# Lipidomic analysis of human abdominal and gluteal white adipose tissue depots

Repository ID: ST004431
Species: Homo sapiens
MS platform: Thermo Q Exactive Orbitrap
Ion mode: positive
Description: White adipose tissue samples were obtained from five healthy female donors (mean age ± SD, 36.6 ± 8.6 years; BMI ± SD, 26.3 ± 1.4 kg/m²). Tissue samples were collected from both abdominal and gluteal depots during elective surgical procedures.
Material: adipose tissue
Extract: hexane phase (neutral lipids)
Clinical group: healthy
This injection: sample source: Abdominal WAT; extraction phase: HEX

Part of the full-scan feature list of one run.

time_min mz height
33.34 279.033 4.3e4
33.34 304.155 3.3e4
33.38 456.944 4.5e4
33.38 376.872 3.8e4
33.38 311.186 3.5e4
33.38 260.002 3.3e4
33.38 437.913 3.0e4
33.42 348.933 5.7e4
33.42 292.943 5.6e4
33.42 459.848 4.1e4
33.42 684.753 3.8e4
33.42 916.798 3.6e4
33.47 307.955 5.6e4
33.47 622.784 5.1e4
33.47 546.866 4.6e4
33.47 436.930 3.5e4
33.47 496.824 3.3e4
33.47 600.788 3.1e4
33.47 360.275 2.8e4
33.52 637.738 6.3e4
33.52 266.928 3.5e4
33.52 315.909 3.5e4
33.52 793.677 3.2e4
33.56 652.247 6.1e4
33.56 348.920 5.6e4
33.56 542.823 4.4e4
33.56 486.809 4.2e4
33.56 310.239 3.8e4
33.56 325.918 3.2e4
33.56 288.218 3.0e4
33.61 292.986 4.0e4
33.61 370.916 3.6e4
33.65 367.965 6.2e4
33.65 527.834 3.4e4
33.65 410.951 3.4e4
33.65 314.233 3.3e4
33.65 504.355 3.0e4
33.70 445.961 4.5e4
33.70 316.249 3.5e4
33.70 314.197 3.2e4
33.75 659.752 3.7e4
33.75 347.899 3.6e4
33.79 440.319 3.8e4
33.79 586.434 3.8e4
33.79 582.511 3.7e4
33.79 766.620 3.7e4
33.79 282.251 3.6e4
33.79 306.243 3.5e4
33.79 572.418 3.2e4
33.79 376.234 3.0e4
33.84 678.798 4.0e4
33.84 600.450 3.8e4
33.84 519.410 3.6e4
33.84 754.621 3.5e4
33.84 505.394 3.4e4
33.93 530.372 3.6e4
33.93 272.877 3.5e4
33.93 310.223 3.0e4
33.97 367.249 3.0e4
34.02 549.381 3.9e4
34.02 311.186 3.4e4
34.06 615.726 6.0e4
34.06 460.270 3.4e4
34.06 904.765 3.1e4
34.11 316.155 4.0e4
34.11 358.223 3.4e4
34.11 314.233 3.4e4
34.11 357.301 3.2e4
34.15 342.374 3.2e4
34.15 752.675 3.1e4
34.15 614.567 2.9e4
34.15 684.813 2.8e4
34.20 340.212 2.9e4
34.20 752.605 2.8e4
34.24 285.170 3.6e4
34.24 408.286 3.3e4
34.24 448.365 3.3e4
34.29 501.399 3.4e4
34.29 614.503 3.4e4
34.29 404.266 3.3e4
34.29 713.613 3.2e4
34.33 557.369 3.2e4
34.37 633.817 3.3e4
34.37 414.808 3.0e4
34.42 780.636 3.9e4
34.46 493.829 3.6e4
34.46 667.089 3.6e4
34.46 272.877 3.1e4
34.51 470.823 3.2e4
34.51 351.897 3.1e4
34.55 836.736 3.3e4
34.55 602.932 3.3e4
34.55 919.817 2.8e4
34.60 630.401 4.5e4
34.60 313.961 3.7e4
34.60 502.842 3.0e4
34.64 367.965 2.9e4
34.64 391.326 2.9e4
34.73 378.841 3.4e4
34.82 314.233 3.5e4
